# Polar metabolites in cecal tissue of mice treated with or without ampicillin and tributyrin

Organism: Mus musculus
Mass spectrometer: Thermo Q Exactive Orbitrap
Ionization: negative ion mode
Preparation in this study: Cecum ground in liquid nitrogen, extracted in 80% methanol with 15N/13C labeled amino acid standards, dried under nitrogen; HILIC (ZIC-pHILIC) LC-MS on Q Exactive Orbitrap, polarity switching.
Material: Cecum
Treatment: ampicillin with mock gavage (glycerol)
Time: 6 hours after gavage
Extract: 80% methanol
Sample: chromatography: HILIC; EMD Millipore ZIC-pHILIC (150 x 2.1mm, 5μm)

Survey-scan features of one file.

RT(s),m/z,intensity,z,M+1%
1192,97.012,5.2e4,-,-
1193,84.009,4.2e5,-,-
1193,60.009,8.0e4,-,-
1197,240.871,6.4e4,-,-
1201,147.030,1.1e5,-,-
1203,117.929,1.1e5,-,-
1203,232.944,4.9e4,-,-
1207,254.926,6.6e4,-,-
1213,172.958,5.2e4,-,-
1215,258.992,5.3e4,-,-
1217,164.960,1.3e5,-,-
1219,118.051,1.0e5,-,-
1221,113.024,5.3e4,-,-
1225,72.998,7.6e4,-,-
1227,106.041,1.6e5,-,-
1227,103.999,1.2e5,-,-
1227,107.036,6.0e4,-,-
1231,112.052,2.9e5,-,-
1231,116.035,7.0e4,-,-
1235,114.934,8.3e4,-,-
1237,194.906,4.4e5,-,-
1239,117.929,1.8e5,-,-
1239,165.019,1.4e5,-,-
1241,72.999,5.8e4,-,-
1243,195.906,6.8e4,-,-
1247,150.983,1.1e5,-,-
1247,134.895,6.4e4,-,-
1251,164.957,2.0e5,-,-
1253,109.041,1.9e5,-,-
1253,72.998,7.8e4,-,-
1253,234.924,4.9e4,-,-
1255,112.052,2.7e5,-,-
1255,130.984,7.4e4,-,-
1259,150.983,1.1e5,-,-
1261,103.999,1.1e5,-,-
1261,72.999,5.8e4,-,-
1273,106.041,2.8e5,-,-
1273,72.998,7.7e4,-,-
1273,505.979,2.4e5,1,12
1273,527.962,5.9e4,1,13
1278,118.051,1.1e5,-,-
1278,116.035,7.8e4,-,-
1280,124.007,3.9e5,-,-
1280,143.916,1.5e5,-,-
1280,133.014,1.1e5,-,-
1282,72.998,7.7e4,-,-
1288,104.035,6.5e4,-,-
1292,130.984,8.5e4,-,-
1294,115.040,9.3e4,-,-
1304,112.937,2.9e5,-,-
1306,72.999,7.5e4,-,-
1308,117.929,1.1e5,-,-
1312,112.052,2.6e5,-,-
1318,106.041,3.7e5,-,-
1318,107.036,1.1e5,-,-
1324,112.052,2.3e5,-,-
1334,72.999,7.4e4,-,-
1338,107.036,5.9e4,-,-
1346,103.999,9.1e4,-,-
1346,116.035,7.3e4,-,-
1350,112.052,2.2e5,-,-
1350,72.999,7.0e4,-,-
1364,117.929,9.0e4,-,-
1368,121.030,8.3e4,-,-
1374,122.025,1.2e5,-,-
1374,111.009,5.2e4,-,-
1378,112.052,2.2e5,-,-
1380,106.041,3.1e5,-,-
1380,107.036,1.3e5,-,-
1380,145.052,5.6e4,-,-
1384,104.035,7.2e4,-,-
1387,72.999,7.2e4,-,-
1395,123.902,6.3e4,-,-
1405,88.041,9.9e4,-,-
1405,118.051,9.9e4,-,-
1405,160.976,7.6e4,-,-
1407,118.966,5.3e4,-,-
1413,226.966,1.1e5,-,-
1413,115.040,8.8e4,-,-
1415,106.041,1.1e5,-,-
1415,116.035,8.0e4,-,-
1417,112.052,2.2e5,1,6
1425,115.040,8.4e4,-,-
1431,73.000,5.4e4,-,-
1433,106.041,2.1e5,-,-
1433,107.036,7.6e4,-,-
1437,118.051,1.0e5,-,-
1437,73.000,7.1e4,-,-
1439,121.030,7.7e4,-,-
1441,130.984,9.8e4,-,-
1443,103.040,1.1e5,-,-
1447,62.997,1.2e5,-,-
1457,115.040,8.3e4,-,-
1461,112.052,2.2e5,-,-
1461,121.030,8.5e4,-,-
1461,125.036,7.8e4,-,-
1461,127.015,6.5e4,-,-
1469,112.052,2.0e5,-,-
1469,90.028,1.3e5,-,-
1471,116.035,7.6e4,-,-
1479,112.052,2.1e5,-,-
1487,115.040,8.2e4,-,-
1487,104.035,6.5e4,-,-
1493,112.052,2.1e5,-,-
1495,146.961,1.0e5,-,-
1495,130.984,1.0e5,-,-
1497,73.000,6.7e4,-,-
1497,118.966,5.7e4,-,-
1501,112.052,1.9e5,-,-
1501,160.976,8.9e4,-,-
1509,117.929,7.2e4,-,-
1511,116.035,8.0e4,-,-
1511,159.979,7.9e4,-,-
1511,73.000,6.9e4,-,-
1513,112.052,2.0e5,-,-
1513,113.024,4.9e4,-,-
1515,103.040,1.1e5,-,-
1517,174.956,2.7e5,-,-
1521,73.001,5.9e4,-,-
1530,127.015,6.8e4,-,-
1532,100.004,6.1e4,-,-
1534,130.984,9.6e4,-,-
1538,122.025,1.1e5,-,-
1544,90.028,1.3e5,-,-
1546,73.001,6.9e4,-,-
1548,146.961,9.6e4,-,-
1550,127.015,7.0e4,-,-
1552,98.025,1.1e5,-,-
1560,107.036,7.6e4,-,-
1562,112.052,2.2e5,-,-
1566,106.041,1.8e5,-,-
1566,121.030,8.9e4,-,-
1574,94.993,6.6e4,-,-
1576,122.025,1.2e5,-,-
1576,146.961,1.1e5,-,-
1578,150.983,3.0e5,-,-
1580,122.988,1.3e5,-,-
1584,206.973,1.2e5,-,-
1586,115.040,8.8e4,-,-
1592,73.002,5.2e4,-,-
1596,103.040,1.0e5,-,-
1600,73.001,7.0e4,-,-
1604,178.978,4.4e5,-,-
1606,228.960,5.4e4,-,-
1608,112.052,1.8e5,-,-
1610,109.041,2.3e5,-,-
1614,115.040,8.5e4,-,-
1616,338.197,5.4e4,-,-
1618,123.902,9.2e4,-,-
1624,112.052,2.5e5,-,-
1626,128.960,1.5e5,-,-
1626,123.902,1.1e5,-,-
1626,73.001,7.8e4,-,-
1626,149.994,5.2e4,-,-
1626,61.008,5.1e4,-,-
1628,111.000,5.0e4,-,-
1632,112.052,3.2e5,-,-
1634,90.010,7.6e4,-,-
1638,115.040,1.0e5,-,-
1640,60.978,6.6e4,-,-
1642,61.008,6.3e4,-,-
1642,89.941,5.1e4,-,-
1644,112.052,3.7e5,-,-
1644,94.981,1.6e5,-,-
1644,102.056,7.4e4,-,-
1644,56.996,6.6e4,-,-
1646,61.008,6.4e4,-,-
1648,172.958,8.3e4,-,-
1654,61.008,6.9e4,-,-
1656,73.001,8.3e4,-,-
1658,123.902,1.2e5,-,-
1664,112.052,4.3e5,-,-
1664,61.008,8.2e4,-,-
1664,206.929,4.9e4,-,-
1668,149.994,4.9e4,-,-
1670,73.001,1.1e5,-,-
1670,114.936,8.9e4,-,-
1676,107.036,3.5e5,-,-
1676,109.041,3.1e5,-,-
1676,145.052,1.6e5,-,-
1676,132.057,1.4e5,-,-
1676,121.052,7.8e4,-,-
1676,91.030,7.5e4,-,-
1676,136.052,7.1e4,-,-
1676,148.052,6.6e4,-,-
1676,150.067,6.4e4,-,-
1676,130.041,6.4e4,-,-
1676,120.057,5.8e4,-,-
1676,118.041,5.7e4,-,-
1676,163.063,5.6e4,-,-
1676,131.036,5.3e4,-,-
1678,60.978,8.6e4,-,-
1682,114.936,8.8e4,-,-
1684,60.977,1.1e5,-,-
1687,61.008,1.2e5,-,-
1689,73.001,1.4e5,-,-
1689,114.936,7.6e4,-,-
1689,149.994,5.0e4,-,-
1695,114.936,7.3e4,-,-
1695,204.913,5.2e4,-,-
